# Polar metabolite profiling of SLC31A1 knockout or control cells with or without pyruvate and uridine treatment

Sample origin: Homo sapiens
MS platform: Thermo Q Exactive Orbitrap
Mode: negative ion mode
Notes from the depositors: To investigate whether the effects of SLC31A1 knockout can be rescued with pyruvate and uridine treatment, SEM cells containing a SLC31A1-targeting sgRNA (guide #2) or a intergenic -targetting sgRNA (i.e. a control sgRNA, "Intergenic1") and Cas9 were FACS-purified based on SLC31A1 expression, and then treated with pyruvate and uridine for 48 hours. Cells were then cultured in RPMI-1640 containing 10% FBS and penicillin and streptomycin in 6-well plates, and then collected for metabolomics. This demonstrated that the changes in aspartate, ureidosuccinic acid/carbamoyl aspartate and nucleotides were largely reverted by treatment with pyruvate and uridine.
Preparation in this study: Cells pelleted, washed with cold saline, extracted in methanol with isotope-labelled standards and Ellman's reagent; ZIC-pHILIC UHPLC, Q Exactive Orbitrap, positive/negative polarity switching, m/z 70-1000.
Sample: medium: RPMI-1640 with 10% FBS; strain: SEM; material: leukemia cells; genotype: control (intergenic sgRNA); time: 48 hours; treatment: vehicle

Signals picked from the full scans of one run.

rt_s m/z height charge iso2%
413 363.997 1.0e6 - -
413 120.999 9.1e5 - -
413 275.021 7.1e5 - -
413 163.061 7.0e5 - -
413 363.039 6.9e5 - -
413 201.026 3.9e5 - -
413 318.052 3.6e5 - -
413 361.022 2.8e5 - -
413 274.025 2.2e5 - -
413 118.030 1.9e5 - -
413 288.917 1.6e5 - -
413 406.994 1.2e5 - -
413 423.059 1.2e5 - -
413 298.003 1.2e5 - -
413 313.056 1.1e5 - -
413 244.007 1.1e5 - -
414 390.037 1.1e6 - -
414 371.063 7.5e4 - -
414 335.062 9.8e5 - -
414 153.067 8.6e5 - -
414 121.030 7.4e5 - -
414 165.997 7.0e5 - -
414 71.014 4.9e5 - -
414 366.996 4.2e5 - -
414 152.996 3.6e5 - -
414 189.041 3.6e5 - -
414 83.014 3.2e5 - -
414 139.999 2.2e5 - -
414 291.008 2.0e5 - -
414 229.016 1.8e5 - -
414 203.020 1.8e5 - -
414 301.056 1.5e5 - -
414 518.963 1.4e5 - -
414 154.048 1.3e5 - -
414 523.074 1.2e5 - -
414 115.040 1.2e5 - -
414 375.057 1.1e5 - -
416 146.046 1.4e6 - -
416 142.015 1.1e6 - -
416 116.035 3.6e5 - -
